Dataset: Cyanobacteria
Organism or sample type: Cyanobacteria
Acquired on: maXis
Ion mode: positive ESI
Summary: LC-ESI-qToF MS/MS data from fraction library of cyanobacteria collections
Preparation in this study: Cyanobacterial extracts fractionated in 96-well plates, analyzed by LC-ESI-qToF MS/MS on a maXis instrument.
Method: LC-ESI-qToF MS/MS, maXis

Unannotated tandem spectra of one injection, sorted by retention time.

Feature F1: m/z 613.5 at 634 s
{"mzs": [113.1,137.1,160.4,161.0,186.1,189.1,191.2,217.1,226.9,241.2,297.8,308.9,335.2,336.2,362.9,447.9,479.3,524.8,549.4,575.2,585.7,610.6,611.3,611.4,611.5,611.9,613.3,613.5], "intensities": [8,8,11,8,8,8,9,8,14,8,8,8,23,13,12,8,12,9,11,9,8,9,20,68,13,26,59,100]}

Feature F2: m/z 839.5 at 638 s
{"mzs": [131.0,159.0,227.0,271.0,301.2,315.2,359.9,362.9,426.1,429.2,430.9,441.3,441.5,498.9,553.7,566.9,567.9,569.1,583.3,584.3,617.5,618.5,634.9,702.9,772.5,837.6,839.5,839.6], "intensities": [5,5,36,6,6,4,4,16,5,4,24,4,4,5,4,26,5,4,20,4,5,5,10,14,6,8,100,5]}

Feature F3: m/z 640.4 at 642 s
{"mzs": [105.4,159.0,185.6,227.0,311.3,326.9,331.2,341.3,360.2,369.3,371.2,430.9,462.4,473.8,492.2,498.9,554.5,569.3,570.3,606.9,611.4,636.9,637.4,637.4,638.5,640.3,640.4,640.6], "intensities": [8,7,11,12,10,8,7,9,9,7,8,8,8,7,8,7,8,11,11,8,9,7,9,8,11,8,100,12]}

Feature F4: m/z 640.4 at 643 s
{"mzs": [122.1,141.0,149.1,166.1,200.9,226.9,247.2,275.2,282.3,301.2,311.3,320.9,360.2,373.2,388.3,430.9,495.8,503.3,508.9,569.3,585.3,594.6,631.2,637.4,638.4,638.4,638.7,640.4], "intensities": [8,9,8,11,8,29,12,10,9,9,9,9,9,8,17,9,8,9,9,11,9,9,10,10,9,14,12,100]}

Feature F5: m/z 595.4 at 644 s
{"mzs": [159.0,227.0,252.9,282.3,286.8,294.9,295.2,330.3,336.3,338.2,379.0,388.9,390.9,430.9,456.8,469.3,492.5,494.5,525.3,527.3,556.4,563.4,568.6,575.4,592.3,593.6,595.4,595.5], "intensities": [13,9,11,9,9,10,10,10,10,9,9,18,9,10,19,10,16,11,30,9,9,9,10,10,9,9,100,18]}

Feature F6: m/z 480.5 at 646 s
{"mzs": [101.0,156.9,185.1,194.2,213.3,228.2,229.2,239.2,242.3,256.3,257.3,270.3,284.3,285.3,293.2,337.1,346.9,412.2,441.3,442.3,461.8,478.4,480.4,480.4,480.5,480.5,480.6,480.7], "intensities": [4,4,3,4,4,6,7,5,5,15,9,6,5,4,4,4,4,4,14,6,5,5,4,5,100,54,6,4]}

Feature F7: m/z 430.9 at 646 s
{"mzs": [91.0,108.0,141.1,149.0,159.0,184.9,227.0,228.0,250.9,294.9,311.3,327.2,362.9,376.2,415.3,416.3,428.3,428.7,429.2,429.2,429.3,431.3], "intensities": [7,8,7,7,20,7,100,16,7,7,8,6,7,6,4,6,6,7,6,6,22,7]}

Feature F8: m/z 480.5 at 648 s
{"mzs": [143.1,144.1,175.7,210.1,228.2,242.3,256.3,257.3,284.3,304.3,312.3,339.3,413.3,437.5,440.7,441.3,441.9,442.3,462.5,476.6,477.3,478.3,478.3,478.5,480.3,480.3,480.5,480.8], "intensities": [3,3,3,3,3,6,6,5,3,4,3,4,3,3,3,17,3,5,3,4,3,4,6,3,3,6,100,5]}

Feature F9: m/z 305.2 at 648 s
{"mzs": [126.0,132.0,303.1,303.1,303.1,305.2,305.2], "intensities": [6,7,5,11,15,100,18]}

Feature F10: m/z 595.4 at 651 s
{"mzs": [122.1,159.0,227.0,294.9,309.3,320.9,362.9,372.2,388.9,403.9,430.9,455.3,456.8,492.6,525.3,526.3,547.3,590.4,592.4,592.9,593.3,593.4,593.4,593.9,595.4,595.5,595.5,595.7], "intensities": [11,11,19,7,8,13,20,7,19,7,13,9,13,9,14,8,8,7,7,7,8,12,9,7,100,11,10,9]}

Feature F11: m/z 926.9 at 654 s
{"mzs": [147.0,159.0,227.0,229.7,255.4,259.1,266.0,294.9,301.0,315.2,362.9,363.9,379.8,381.8,389.9,407.3,447.9,455.3,494.6,495.6,523.6,582.8,626.9,853.7,922.0,923.0,923.7,924.0], "intensities": [5,5,23,5,7,5,5,6,5,5,8,5,6,5,5,5,5,5,100,33,5,5,7,5,7,10,5,9]}

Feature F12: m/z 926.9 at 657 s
{"mzs": [47.2,108.0,159.0,160.0,176.0,221.1,226.9,227.0,235.9,243.9,266.0,294.9,345.0,346.8,362.9,430.9,494.6,495.6,496.6,507.2,551.8,558.2,592.8,640.1,788.8,922.0,923.0,923.6], "intensities": [8,7,8,7,7,7,24,8,7,8,7,7,7,7,10,11,100,36,12,7,7,7,8,8,7,10,14,7]}

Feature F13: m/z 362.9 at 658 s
{"mzs": [58.0,72.2,104.6,129.7,141.4,143.0,159.0,160.0,179.1,198.0,227.0,228.0,237.2,265.1,286.3,305.2,347.3,360.3,361.1,361.1,361.2,361.2,361.2,362.7,363.2,363.2,363.2], "intensities": [5,4,5,5,4,4,81,4,4,4,100,8,5,5,4,4,4,5,4,4,14,6,8,10,23,5,7]}

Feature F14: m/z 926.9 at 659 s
{"mzs": [105.1,227.0,228.0,271.0,292.2,320.9,321.3,345.0,371.2,432.6,438.5,455.3,494.6,495.6,497.6,502.5,544.2,545.2,554.8,605.5,718.9,770.9,796.8,922.0,923.0,923.4,924.0,926.7], "intensities": [6,24,6,6,5,8,8,6,5,5,6,6,100,38,6,5,6,5,6,6,6,6,8,7,16,6,5,5]}

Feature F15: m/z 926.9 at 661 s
{"mzs": [159.0,181.0,200.9,227.0,266.0,301.0,322.9,339.0,362.9,363.0,370.2,393.2,470.0,491.3,494.6,495.6,496.6,510.6,516.8,623.6,625.9,651.9,682.6,865.5,879.5,922.0,923.0,926.6], "intensities": [11,13,11,11,9,10,10,10,16,9,9,14,11,9,100,45,10,10,10,12,10,12,10,11,14,13,13,14]}

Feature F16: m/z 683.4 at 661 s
{"mzs": [133.1,155.1,196.1,207.0,221.1,243.2,263.2,269.2,281.0,305.2,335.2,360.0,429.1,435.2,442.2,442.8,457.4,463.2,469.9,476.9,517.5,542.5,545.2,679.7,681.0,681.5,681.6,683.4], "intensities": [7,6,7,9,6,7,6,7,6,10,6,8,10,6,7,6,7,7,7,8,6,7,6,6,7,12,11,100]}

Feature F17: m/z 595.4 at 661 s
{"mzs": [159.0,181.9,184.9,186.9,226.9,232.1,252.9,274.2,287.1,312.3,320.9,323.9,333.2,346.8,358.3,362.9,430.9,461.0,492.6,511.3,513.4,516.9,525.3,550.5,551.4,592.4,595.3,595.4], "intensities": [10,11,18,11,19,11,20,10,9,13,17,10,10,11,9,12,10,10,9,11,12,10,25,10,10,10,12,100]}

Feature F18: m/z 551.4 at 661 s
{"mzs": [135.1,142.1,174.2,198.0,200.1,214.1,273.1,283.3,321.2,325.3,365.2,375.2,416.9,417.2,418.9,430.9,461.0,481.3,482.3,493.3,509.5,548.8,549.4,549.8,551.4,551.5,551.5,551.6], "intensities": [7,7,7,7,8,7,6,7,13,7,9,10,8,7,7,7,7,15,8,8,9,8,15,6,100,7,9,11]}

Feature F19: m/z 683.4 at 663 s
{"mzs": [129.1,184.9,227.0,242.9,259.9,263.1,267.0,307.8,325.1,339.7,346.8,356.1,414.9,429.1,430.9,446.4,461.0,494.6,515.9,611.4,613.3,614.6,627.5,637.8,647.4,681.5,683.4,683.6], "intensities": [8,10,17,9,9,10,11,9,10,9,9,9,9,12,11,11,10,10,14,8,13,9,8,9,9,15,100,10]}

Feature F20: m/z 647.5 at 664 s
{"mzs": [123.0,151.1,159.0,166.1,177.1,181.1,181.1,189.1,201.0,207.1,209.1,222.2,226.9,229.1,294.0,294.9,297.2,319.2,322.2,391.3,403.2,447.4,473.6,591.5,601.5,645.5,647.4,647.5], "intensities": [9,9,9,9,10,10,10,10,9,100,9,10,14,9,11,9,9,15,10,9,9,9,11,10,26,17,13,29]}

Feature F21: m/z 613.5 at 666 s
{"mzs": [159.0,221.1,227.0,239.1,265.1,267.0,281.0,335.2,336.2,355.1,356.1,357.1,371.1,415.0,421.0,498.9,580.1,610.2,610.4,610.6,611.2,611.3,611.4,611.5,611.9,613.2,613.3,613.5], "intensities": [9,16,22,10,10,17,9,23,11,64,14,17,9,10,10,9,13,26,11,9,39,15,40,11,12,16,86,100]}

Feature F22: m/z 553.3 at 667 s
{"mzs": [184.9,216.9,263.2,273.1,282.3,314.2,362.9,382.4,436.5,441.3,455.3,465.3,492.5,493.5,497.3,498.3,499.3,507.5,515.3,538.9,543.9,549.0,550.6,550.6,551.4,551.6,551.8,553.3], "intensities": [6,9,7,6,6,6,6,10,6,6,6,6,7,9,100,36,12,7,6,6,6,8,9,19,28,12,10,6]}

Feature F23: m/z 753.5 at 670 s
{"mzs": [133.1,164.1,227.0,227.2,279.0,306.0,313.3,338.2,349.2,365.2,378.9,421.2,449.9,465.2,469.3,469.3,477.4,497.3,497.4,538.2,684.4,689.7,705.5,712.4,736.7,746.8,751.5,753.5], "intensities": [8,9,24,8,7,7,14,8,8,7,8,8,7,8,7,7,7,18,8,8,7,8,7,13,7,7,10,100]}

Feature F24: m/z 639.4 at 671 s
{"mzs": [159.0,211.1,227.0,238.9,243.1,283.3,301.2,311.3,365.1,378.9,401.9,403.3,430.9,437.9,455.6,456.4,459.9,474.5,504.1,526.9,553.3,569.3,620.6,635.4,637.3,637.4,639.4,639.5], "intensities": [7,8,11,6,7,10,6,6,7,6,6,6,6,6,7,7,6,6,6,6,6,13,6,7,8,11,100,9]}

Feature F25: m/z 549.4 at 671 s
{"mzs": [94.9,133.1,159.0,177.1,195.1,207.1,215.1,227.0,229.0,264.3,304.2,441.3,455.3,465.2,482.3,492.5,493.6,497.3,503.2,519.4,528.5,534.5,546.4,546.6,547.4,549.4,549.4,549.6], "intensities": [16,15,13,14,13,13,15,16,15,14,18,20,13,16,19,22,14,16,16,13,14,21,16,15,18,100,34,20]}

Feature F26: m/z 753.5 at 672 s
{"mzs": [101.0,141.0,226.9,227.0,227.2,228.0,232.1,239.2,244.8,252.9,253.3,255.2,331.3,341.3,352.2,355.3,470.3,473.4,476.3,497.3,517.3,669.9,684.4,709.4,725.6,749.9,751.5,753.5], "intensities": [5,5,5,11,5,5,5,8,5,5,6,5,6,5,6,5,5,5,5,24,6,5,7,5,5,5,12,100]}

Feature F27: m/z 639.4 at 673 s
{"mzs": [141.1,184.9,227.0,227.1,235.2,242.9,266.0,283.3,297.2,301.0,343.2,362.9,363.2,376.7,388.3,402.0,437.1,439.2,537.4,569.3,575.5,618.4,636.4,636.5,636.6,637.4,639.4,639.7], "intensities": [11,10,9,9,9,8,10,12,9,7,8,9,9,7,7,8,8,9,7,16,13,8,11,9,8,9,100,7]}

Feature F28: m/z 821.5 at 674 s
{"mzs": [125.1,146.1,159.0,177.2,227.0,239.2,272.2,285.1,299.1,312.2,362.9,363.9,430.9,497.3,537.3,591.5,592.5,593.5,616.7,656.6,718.0,752.5,753.5,754.2,754.6,755.6,819.5,821.6], "intensities": [10,10,10,10,31,9,10,11,14,12,11,10,13,29,9,9,9,10,9,11,9,14,100,10,61,13,13,17]}

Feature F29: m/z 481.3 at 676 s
{"mzs": [93.1,141.2,165.1,184.9,252.2,259.1,270.3,285.3,312.0,328.1,349.2,349.4,408.1,413.3,414.3,438.5,439.1,439.5,441.3,442.3,478.5,478.7,479.2,479.3,479.4,481.3,481.6], "intensities": [8,11,9,8,9,10,8,11,10,8,10,8,8,7,8,17,10,5,19,13,8,19,10,24,8,100,38]}

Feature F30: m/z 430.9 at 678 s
{"mzs": [80.6,135.1,159.0,159.0,162.0,175.1,224.0,227.0,227.9,294.9,318.9,320.9,329.1,362.9,363.2,415.2,416.3,428.3,428.6,429.2,429.3,429.3,431.2,431.3], "intensities": [7,5,15,6,5,5,6,100,13,5,5,6,6,5,6,11,6,6,5,5,4,11,8,7]}

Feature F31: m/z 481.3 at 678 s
{"mzs": [122.1,141.2,154.1,159.0,227.1,228.3,236.1,242.3,244.9,298.7,311.4,315.1,342.2,343.2,405.2,411.0,411.3,441.3,442.1,442.3,463.3,478.4,479.2,479.2,479.3,479.4,481.3,481.5], "intensities": [6,8,7,12,10,8,7,7,9,7,7,7,8,8,9,7,8,51,7,13,9,7,9,8,8,7,100,24]}

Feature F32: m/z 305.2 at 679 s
{"mzs": [60.5,114.2,130.0,130.1,149.0,206.2,267.0,303.1,303.1,303.2,305.2], "intensities": [4,4,4,4,3,4,4,10,6,4,100]}

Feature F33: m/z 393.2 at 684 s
{"mzs": [65.5,159.0,189.1,215.1,227.0,325.2,352.8,379.3,390.2,391.2,391.3,391.4,393.1,393.2,393.3], "intensities": [5,12,5,5,15,5,4,4,3,5,4,4,5,100,3]}

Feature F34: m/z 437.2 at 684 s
{"mzs": [142.1,199.1,214.3,242.9,252.9,271.0,289.0,301.0,305.2,311.4,318.4,320.9,390.9,434.2,434.4,435.3,435.3,435.3,437.2], "intensities": [12,9,9,6,11,7,7,8,8,11,6,7,6,18,7,7,6,7,100]}

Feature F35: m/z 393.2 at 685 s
{"mzs": [111.1,133.0,146.4,149.0,159.0,185.9,191.1,227.0,230.1,254.9,293.3,320.5,339.9,349.2,390.2,391.2,393.2,393.3,393.3], "intensities": [7,6,6,8,11,6,6,5,5,9,6,6,6,6,6,6,100,4,10]}

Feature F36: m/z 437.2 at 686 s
{"mzs": [139.2,141.2,149.0,164.0,184.9,199.2,227.0,230.0,239.4,286.0,299.0,320.9,353.8,367.0,367.3,371.2,391.2,391.3,434.2,434.3,435.2,435.4,437.2], "intensities": [7,7,9,7,7,6,9,7,6,7,7,6,6,7,8,11,7,6,6,8,9,7,100]}

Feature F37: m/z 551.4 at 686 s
{"mzs": [173.0,173.1,186.1,229.1,254.1,254.3,263.3,270.3,282.3,306.2,311.2,347.0,363.2,391.4,414.9,441.3,444.1,464.5,465.2,467.2,481.3,483.3,493.6,513.5,520.6,549.4,549.5,551.4], "intensities": [11,10,9,10,15,17,10,10,9,9,13,10,12,11,10,10,9,9,10,10,34,9,11,9,11,38,9,100]}

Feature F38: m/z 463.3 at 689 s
{"mzs": [128.2,156.1,159.0,198.0,218.1,227.0,239.1,257.0,271.2,276.2,326.9,332.2,334.1,352.8,363.2,392.3,393.2,397.2,419.3,431.3,435.2,460.3,460.3,460.8,461.2,461.3,461.4,463.3], "intensities": [8,8,8,8,9,62,9,7,7,9,11,8,7,8,8,8,23,7,7,8,8,9,15,8,10,18,10,100]}

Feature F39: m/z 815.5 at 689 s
{"mzs": [162.0,189.1,202.9,227.0,227.1,245.1,266.1,294.9,362.9,367.2,411.1,430.2,430.9,494.6,495.6,508.1,592.5,621.4,627.4,674.9,747.3,755.0,761.9,811.4,813.1,813.5,815.5,815.7], "intensities": [8,8,9,20,9,11,9,12,12,8,9,9,17,13,8,9,8,8,8,9,8,10,10,11,9,11,100,9]}

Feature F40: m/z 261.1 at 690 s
{"mzs": [46.6,149.0,152.1,165.7,191.0,218.2,219.1,232.2,250.1,259.1,259.1,259.3,261.1], "intensities": [4,4,6,7,4,5,5,4,5,4,4,4,100]}

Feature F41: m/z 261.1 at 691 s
{"mzs": [154.9,160.4,207.2,240.2,259.1,259.2,261.0,261.1], "intensities": [4,5,4,4,8,4,5,100]}

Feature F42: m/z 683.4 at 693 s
{"mzs": [91.0,192.0,227.0,289.2,322.2,353.1,403.4,406.3,428.3,428.4,460.4,461.0,474.4,477.9,481.0,514.4,515.9,613.3,615.4,633.5,634.9,663.5,679.5,679.6,680.4,681.6,683.4,683.5], "intensities": [6,7,15,7,7,7,6,9,7,7,7,8,7,6,7,6,7,11,7,6,6,8,7,7,8,7,100,13]}

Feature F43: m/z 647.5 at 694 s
{"mzs": [71.7,159.0,166.5,194.1,195.1,195.1,224.1,226.9,235.1,236.1,237.1,249.1,277.2,280.9,304.3,319.2,320.2,321.2,419.2,475.4,577.3,601.5,644.6,645.4,645.5,647.4,647.5,647.5], "intensities": [11,19,12,29,10,11,11,10,100,15,10,11,12,11,12,14,26,31,11,14,10,15,14,14,11,18,22,35]}

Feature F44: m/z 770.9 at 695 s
{"mzs": [111.0,159.0,204.1,226.9,227.9,266.0,269.9,305.2,311.3,335.2,362.9,378.2,393.2,430.9,468.8,498.9,504.8,566.9,568.9,569.5,590.4,636.4,699.5,702.9,709.9,755.3,768.6,770.8], "intensities": [14,52,14,100,26,26,15,13,13,14,36,15,13,44,13,57,13,85,14,13,13,15,19,19,13,20,13,13]}

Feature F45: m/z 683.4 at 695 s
{"mzs": [95.1,159.0,214.7,227.0,250.2,252.9,342.3,389.3,399.3,410.9,428.1,430.9,482.9,495.3,566.7,607.4,615.1,615.4,646.6,673.2,673.9,680.5,680.7,681.4,681.5,681.7,683.4,683.6], "intensities": [5,13,7,15,5,5,5,6,9,5,6,9,5,6,5,5,7,5,6,5,5,11,5,5,9,5,100,6]}

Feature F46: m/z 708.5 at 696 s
{"mzs": [98.9,159.0,227.0,229.0,311.9,344.2,361.2,402.0,439.2,470.9,482.4,492.3,495.3,496.3,551.3,552.3,553.3,575.8,607.4,609.4,610.4,639.4,645.4,663.5,664.5,665.4,706.5,708.5], "intensities": [7,6,6,6,6,6,7,6,41,6,6,6,100,36,62,14,13,6,18,7,6,9,7,61,25,15,12,61]}

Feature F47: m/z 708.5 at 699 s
{"mzs": [439.2,440.2,495.3,496.3,497.3,551.3,552.3,607.4,608.4,663.5,664.5,665.5,708.5], "intensities": [8,6,43,13,3,24,8,10,6,76,38,7,100]}

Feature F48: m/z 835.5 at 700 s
{"mzs": [94.1,111.5,132.3,137.3,171.2,173.1,174.1,175.1,177.1,227.0,245.4,266.0,294.9,326.1,362.9,430.9,441.3,466.3,550.3,566.9,592.1,634.9,686.4,702.9,708.5,771.5,833.6,835.6], "intensities": [6,6,6,6,6,100,11,7,6,35,6,6,6,6,7,12,7,6,6,15,6,9,7,16,7,7,8,7]}

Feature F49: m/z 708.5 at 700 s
{"mzs": [439.2,495.3,496.3,551.3,552.3,607.4,608.4,663.5,664.5,665.5,708.5], "intensities": [7,45,13,28,7,11,4,84,36,8,100]}

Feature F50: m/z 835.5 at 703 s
{"mzs": [116.5,158.1,159.0,171.1,172.1,173.1,174.1,203.0,227.0,229.0,260.0,273.2,293.0,297.2,347.2,362.9,396.0,430.9,443.7,501.3,566.9,611.9,634.9,653.3,702.9,771.5,772.5,832.6], "intensities": [4,5,13,8,4,100,8,5,31,4,4,4,5,4,4,13,5,12,4,4,8,4,8,5,6,8,5,6]}

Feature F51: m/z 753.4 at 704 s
{"mzs": [94.1,95.1,144.0,219.1,228.0,238.8,249.9,265.3,294.9,384.4,419.3,423.2,430.9,481.3,495.3,540.9,566.4,583.5,615.5,618.5,621.9,684.6,685.4,686.4,688.4,702.3,736.6,751.5], "intensities": [10,9,8,11,9,8,8,9,8,11,10,9,17,12,8,9,9,12,8,8,8,8,100,58,8,9,8,11]}
